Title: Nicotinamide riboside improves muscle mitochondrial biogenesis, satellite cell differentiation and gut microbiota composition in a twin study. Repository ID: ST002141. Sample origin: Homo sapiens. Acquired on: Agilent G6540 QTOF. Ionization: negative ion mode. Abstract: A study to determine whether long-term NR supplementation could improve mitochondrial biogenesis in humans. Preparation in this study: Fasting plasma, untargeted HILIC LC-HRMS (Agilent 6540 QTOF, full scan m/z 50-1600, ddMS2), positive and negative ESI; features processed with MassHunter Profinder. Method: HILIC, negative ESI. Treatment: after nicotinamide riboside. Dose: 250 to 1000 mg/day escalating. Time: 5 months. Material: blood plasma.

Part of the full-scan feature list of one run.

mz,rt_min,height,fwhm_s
378.996,12.25,1.2e3,17
609.000,12.25,1.2e3,32
735.009,12.25,1.1e3,10
410.997,12.25,9.6e2,8
278.991,12.25,9.2e2,20
815.005,12.26,1.0e3,25
389.000,12.26,1.0e3,5
254.989,12.26,8.3e2,6
252.988,12.27,8.0e2,11
338.991,12.28,1.2e3,3
457.000,12.28,1.1e3,7
292.987,12.28,1.1e3,22
721.000,12.28,1.0e3,6
742.996,12.28,8.9e2,15
1069.009,12.28,8.9e2,7
710.999,12.28,8.9e2,6
736.996,12.28,8.4e2,7
884.996,12.28,8.3e2,7
907.005,12.28,8.2e2,50
284.999,12.29,1.2e3,10
306.996,12.29,1.2e3,12
558.998,12.29,1.0e3,6
442.989,12.29,9.4e2,4
733.009,12.30,9.4e2,8
957.008,12.30,9.2e2,34
346.991,12.31,1.2e3,5
837.008,12.31,1.1e3,10
246.995,12.31,1.0e3,5
282.998,12.31,9.0e2,5
496.995,12.32,1.2e3,15
354.996,12.32,1.1e3,17
646.993,12.32,9.8e2,7
624.991,12.32,8.7e2,4
769.004,12.33,1.1e3,13
238.997,12.33,9.5e2,7
266.989,12.33,8.9e2,9
834.998,12.33,8.8e2,7
923.015,12.33,8.7e2,9
953.004,12.33,8.4e2,10
901.011,12.33,8.0e2,11
